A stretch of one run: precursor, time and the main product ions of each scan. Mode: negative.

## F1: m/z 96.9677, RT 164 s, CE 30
strong (>30%): 78.9572
medium (5-30%): 96.9678

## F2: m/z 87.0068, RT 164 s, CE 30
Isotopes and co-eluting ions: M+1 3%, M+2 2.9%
strong (>30%): 87.0069
medium (5-30%): 67.4983 67.5025
weak (<5%): 51.1705 66.6904 68.7126

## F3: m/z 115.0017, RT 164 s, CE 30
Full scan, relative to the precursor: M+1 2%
strong (>30%): 59.0120 69.0172 71.0120 71.0484 72.0437 74.0229 88.0385 98.0231 99.9239
medium (5-30%): 70.0282

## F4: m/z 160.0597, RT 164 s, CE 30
strong (>30%): 74.0229 116.0334
medium (5-30%): 59.0121 70.0280 73.0276 85.0276 98.0229 131.0333 141.8663 160.0594

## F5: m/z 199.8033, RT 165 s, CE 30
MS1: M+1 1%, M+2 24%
strong (>30%): 162.8373 164.8344 199.8034
weak (<5%): 110.9681

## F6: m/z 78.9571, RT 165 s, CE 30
strong (>30%): 78.9572
weak (<5%): 63.9607 69.6353

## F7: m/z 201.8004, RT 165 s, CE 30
strong (>30%): 135.0293 164.8344 201.8005
medium (5-30%): 117.0175 166.8315
weak (<5%): 128.0333

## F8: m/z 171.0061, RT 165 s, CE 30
strong (>30%): 78.9572 84.0436 109.0639 126.8791 127.0745 128.0333 135.0293
medium (5-30%): 99.9238 127.9817 130.0853

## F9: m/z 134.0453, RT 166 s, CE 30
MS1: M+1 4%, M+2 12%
strong (>30%): 92.0235
medium (5-30%): 134.0454

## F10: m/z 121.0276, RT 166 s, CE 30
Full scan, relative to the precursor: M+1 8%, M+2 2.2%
strong (>30%): 121.0276
medium (5-30%): 94.0279
weak (<5%): 61.9866 66.0330 93.0326 108.0197

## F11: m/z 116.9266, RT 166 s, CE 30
strong (>30%): 73.0277 116.9266
medium (5-30%): 99.0069 99.9239
weak (<5%): 74.0229

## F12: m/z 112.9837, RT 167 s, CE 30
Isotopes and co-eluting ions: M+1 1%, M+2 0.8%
strong (>30%): 68.9939
medium (5-30%): 69.0328 85.0276 112.9836

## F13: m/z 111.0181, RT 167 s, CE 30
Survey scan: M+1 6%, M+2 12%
strong (>30%): 111.0181
weak (<5%): 67.0284 68.0123 70.0127

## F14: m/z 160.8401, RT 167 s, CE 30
strong (>30%): 160.8403
medium (5-30%): 59.0121 71.0120 73.0277 85.0277 131.0329
weak (<5%): 81.0325 87.0069 89.0225 118.0279

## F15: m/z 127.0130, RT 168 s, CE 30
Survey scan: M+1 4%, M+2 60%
strong (>30%): 82.0279 127.0127
medium (5-30%): 69.0896 84.0435

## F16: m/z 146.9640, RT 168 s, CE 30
strong (>30%): 61.9866
medium (5-30%): 85.0274 87.0069

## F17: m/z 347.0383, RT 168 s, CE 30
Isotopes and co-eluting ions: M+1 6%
strong (>30%): 78.9572 96.9678 347.0380
medium (5-30%): 135.0293 211.0000
weak (<5%): 103.9183 150.9782

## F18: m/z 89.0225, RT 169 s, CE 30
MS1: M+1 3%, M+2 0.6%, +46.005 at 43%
strong (>30%): 89.0225
medium (5-30%): 60.9913
weak (<5%): 59.0121 71.0120 87.0068

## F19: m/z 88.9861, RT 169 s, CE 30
strong (>30%): 60.9913 88.9861
medium (5-30%): 71.0119 87.0069
weak (<5%): 59.0122

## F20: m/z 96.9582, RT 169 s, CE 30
strong (>30%): 78.9572 96.9582

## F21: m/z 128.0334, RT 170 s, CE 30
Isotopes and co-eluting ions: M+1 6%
strong (>30%): 128.0334
medium (5-30%): 85.0277
weak (<5%): 82.0278 101.0223 105.0950

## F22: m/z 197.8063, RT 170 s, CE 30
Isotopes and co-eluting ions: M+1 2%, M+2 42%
strong (>30%): 160.8402 162.8373 197.8063
weak (<5%): 103.9183 130.0854

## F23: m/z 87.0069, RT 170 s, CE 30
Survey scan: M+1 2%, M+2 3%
strong (>30%): 87.0069
weak (<5%): 59.0120 74.8864 80.0754 81.0663

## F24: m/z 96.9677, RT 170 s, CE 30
strong (>30%): 78.9572
medium (5-30%): 96.9677

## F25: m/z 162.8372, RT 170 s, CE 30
strong (>30%): 162.8373
weak (<5%): 61.9866 93.0325 119.0482 120.0436 121.0390 121.0499 136.0385 147.0293 149.0322

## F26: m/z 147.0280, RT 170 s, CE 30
strong (>30%): 61.9866
medium (5-30%): 57.0328 85.0276 87.0069 129.0174 147.0280

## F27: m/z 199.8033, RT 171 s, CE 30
strong (>30%): 162.8373 164.8344 199.8033
medium (5-30%): 88.9862 110.9680
weak (<5%): 103.9184 128.0335

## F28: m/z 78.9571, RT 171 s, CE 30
strong (>30%): 78.9572
weak (<5%): 63.9606

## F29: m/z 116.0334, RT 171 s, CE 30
strong (>30%): 73.0277
medium (5-30%): 99.0068

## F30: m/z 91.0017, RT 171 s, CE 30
strong (>30%): 60.9912 62.9955 65.0127 71.0286

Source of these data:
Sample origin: Homo sapiens
Preparation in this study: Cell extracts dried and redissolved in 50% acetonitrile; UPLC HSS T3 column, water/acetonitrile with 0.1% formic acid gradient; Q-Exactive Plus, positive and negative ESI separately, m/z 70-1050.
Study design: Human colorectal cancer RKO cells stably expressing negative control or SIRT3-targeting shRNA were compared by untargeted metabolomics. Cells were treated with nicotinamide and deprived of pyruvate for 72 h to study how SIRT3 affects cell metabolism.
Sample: genotype: wild type (negative control shRNA); time: 72 h pyruvate deprivation; method: negative mode, HSS T3 reversed phase; strain: RKO; material: colorectal cancer cells; treatment: nicotinamide 10 mM for 6 h, then pyruvate deprivation
Project: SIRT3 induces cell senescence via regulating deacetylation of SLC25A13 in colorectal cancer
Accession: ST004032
